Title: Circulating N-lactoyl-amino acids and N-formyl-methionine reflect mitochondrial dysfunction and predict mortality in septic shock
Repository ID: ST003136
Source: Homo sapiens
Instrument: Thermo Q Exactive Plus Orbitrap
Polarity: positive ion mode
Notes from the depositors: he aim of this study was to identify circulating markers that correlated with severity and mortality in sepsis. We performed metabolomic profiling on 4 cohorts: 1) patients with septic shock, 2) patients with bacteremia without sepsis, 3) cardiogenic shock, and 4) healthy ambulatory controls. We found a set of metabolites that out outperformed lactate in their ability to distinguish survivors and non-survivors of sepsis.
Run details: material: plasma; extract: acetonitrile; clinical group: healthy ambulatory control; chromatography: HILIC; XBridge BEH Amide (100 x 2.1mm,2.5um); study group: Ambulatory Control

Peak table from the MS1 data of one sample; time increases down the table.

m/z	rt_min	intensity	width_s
138.066	1.40	8.2e5	5
72.045	1.40	3.0e5	6
75.055	1.40	2.2e5	5
85.076	1.43	3.5e5	4
285.124	1.45	8.7e5	5
284.116	1.45	8.6e5	5
185.115	1.45	8.0e5	4
369.352	1.45	7.0e5	6
279.232	1.45	5.1e5	4
118.086	1.45	4.8e5	8
142.123	1.45	3.7e5	5
281.248	1.45	3.6e5	4
299.258	1.45	2.7e5	7
132.081	1.45	2.0e5	5
146.060	1.45	1.7e5	19
253.216	1.45	9.6e4	5
283.108	1.46	8.0e5	5
172.133	1.46	8.0e5	5
299.139	1.46	3.6e5	5
198.128	1.46	3.2e5	5
130.086	1.46	2.6e5	4
315.134	1.46	1.6e5	5
128.107	1.46	1.1e5	6
80.050	1.48	1.1e6	6
854.569	1.48	8.6e5	5
864.620	1.48	6.9e5	5
828.550	1.48	6.5e5	6
856.584	1.48	5.0e5	5
846.637	1.48	4.6e5	6
325.248	1.48	4.0e5	6
92.507	1.48	3.3e5	6
860.617	1.48	2.9e5	6
874.666	1.48	2.5e5	7
251.185	1.48	2.0e5	8
86.948	1.48	1.9e5	13
131.107	1.48	1.8e5	6
90.954	1.48	1.8e5	6
872.650	1.48	1.6e5	6
370.306	1.48	1.4e5	5
89.952	1.50	9.6e5	6
90.176	1.50	8.5e5	7
776.559	1.50	5.2e5	7
88.287	1.50	4.8e5	7
774.544	1.50	4.7e5	7
848.651	1.50	4.1e5	8
92.843	1.50	4.1e5	6
85.173	1.50	4.0e5	6
363.216	1.50	2.6e5	6
201.639	1.50	2.2e5	5
876.682	1.50	1.7e5	13
86.096	1.50	1.7e5	18
748.526	1.52	1.0e6	7
752.558	1.52	7.6e5	8
778.537	1.52	6.2e5	6
124.999	1.52	4.8e5	7
840.621	1.52	4.5e5	7
195.639	1.52	2.0e5	7
802.537	1.52	1.6e5	11
87.285	1.54	1.1e6	7
84.506	1.54	9.6e5	5
74.097	1.54	7.6e5	6
724.526	1.54	7.1e5	8
80.049	1.54	6.8e5	6
92.731	1.54	6.8e5	6
764.522	1.54	5.9e5	6
754.538	1.54	5.1e5	6
770.566	1.54	4.0e5	8
84.059	1.54	3.6e5	5
98.984	1.54	3.3e5	6
722.511	1.54	3.2e5	7
87.621	1.54	3.0e5	6
716.559	1.54	2.5e5	8
828.610	1.54	1.5e5	7
82.506	1.54	1.3e5	7
90.289	1.54	1.3e5	8
85.841	1.54	1.2e5	6
740.557	1.54	1.1e5	6
82.730	1.54	8.4e4	6
137.071	1.56	8.1e5	15
189.639	1.56	4.3e5	8
760.655	1.56	3.8e5	5
740.522	1.56	3.2e5	6
431.315	1.56	3.1e5	6
84.730	1.56	3.0e5	7
800.613	1.56	2.4e5	7
81.393	1.56	2.1e5	5
189.890	1.56	1.5e5	8
746.567	1.58	7.2e5	7
130.065	1.58	6.4e5	9
326.378	1.58	5.9e5	5
250.970	1.58	5.8e5	5
706.536	1.58	4.8e5	6
718.572	1.58	4.7e5	7
184.976	1.58	4.5e5	5
307.027	1.58	4.2e5	4
135.101	1.58	4.2e5	8
716.523	1.58	2.0e5	5
140.010	1.58	1.5e5	9
98.984	1.60	5.3e5	16
774.563	1.60	4.7e5	5
184.067	1.60	2.8e5	11
815.631	1.60	2.3e5	11
720.588	1.60	2.3e5	6
203.081	1.60	2.2e5	8
153.127	1.60	1.9e5	12
720.553	1.60	1.6e5	4
547.219	1.60	1.3e5	7
91.054	1.60	1.3e5	49
81.617	1.60	1.3e5	6
87.622	1.60	1.3e5	6
172.087	1.60	9.3e4	11
904.590	1.62	1.0e6	4
816.621	1.62	8.8e5	9
786.658	1.62	8.1e5	7
436.254	1.62	7.5e5	5
627.534	1.62	7.2e5	4
809.648	1.62	7.2e5	4
78.285	1.62	6.1e5	4
230.248	1.62	5.0e5	4
105.037	1.62	4.9e5	7
728.578	1.62	3.6e5	4
799.667	1.62	3.5e5	6
592.470	1.62	3.4e5	5
578.418	1.62	3.3e5	4
818.638	1.62	2.9e5	8
386.326	1.62	2.8e5	4
464.285	1.62	2.5e5	6
300.134	1.62	2.4e5	28
887.563	1.62	2.3e5	4
815.691	1.62	2.0e5	9
674.531	1.62	2.0e5	4
384.311	1.62	2.0e5	5
906.598	1.62	2.0e5	4
725.557	1.62	1.9e5	5
538.482	1.62	1.9e5	4
842.635	1.62	1.7e5	12
687.543	1.62	1.7e5	4
74.060	1.62	1.6e5	20
298.274	1.62	1.6e5	4
796.525	1.62	1.6e5	8
606.449	1.62	1.5e5	4
75.059	1.62	1.4e5	4
419.228	1.62	1.4e5	5
590.454	1.62	1.3e5	5
396.310	1.64	6.8e5	5
506.360	1.64	5.9e5	7
552.403	1.64	4.0e5	5
394.295	1.64	3.6e5	5
844.654	1.64	2.7e5	8
85.028	1.64	1.7e5	6
221.092	1.64	1.5e5	18
372.311	1.66	9.4e5	5
184.060	1.66	6.9e5	6
285.123	1.66	5.7e5	7
494.361	1.66	2.0e5	5
130.086	1.66	1.3e5	20
392.279	1.68	4.0e5	5
572.371	1.68	3.8e5	6
538.386	1.68	3.4e5	6
564.438	1.68	2.2e5	6
84.044	1.68	1.2e5	39
562.422	1.68	1.0e5	5
157.975	1.68	9.5e4	6
582.423	1.70	9.6e5	6
464.313	1.70	7.5e5	6
466.329	1.70	5.9e5	6
566.322	1.70	3.6e5	5
536.371	1.70	3.5e5	4
602.392	1.70	3.4e5	5
806.470	1.70	2.5e5	5
166.062	1.70	7.1e4	9
356.279	1.72	9.9e5	5
438.297	1.72	7.0e5	5
580.409	1.72	6.1e5	5
510.393	1.72	5.9e5	5
560.311	1.72	1.6e5	7
130.586	1.72	1.4e5	6
804.455	1.72	1.0e5	12
179.128	1.72	5.4e4	12
104.107	1.74	8.3e5	7
125.000	1.74	6.3e5	18
508.340	1.74	6.0e5	7
302.214	1.74	4.9e5	5
366.264	1.74	4.6e5	5
86.096	1.74	3.7e5	26
130.082	1.74	1.7e5	6
71.073	1.74	1.1e5	6
564.306	1.74	9.7e4	11
314.147	1.74	9.1e4	25
578.392	1.76	8.7e5	7
124.083	1.76	4.7e5	7
496.709	1.76	3.5e5	7
495.965	1.76	3.2e5	6
780.455	1.76	2.8e5	13
104.105	1.76	1.8e5	13
124.334	1.76	1.3e5	6
71.072	1.76	9.1e4	7
85.040	1.76	8.8e4	13
535.299	1.78	2.6e5	11
478.328	1.78	2.4e5	12
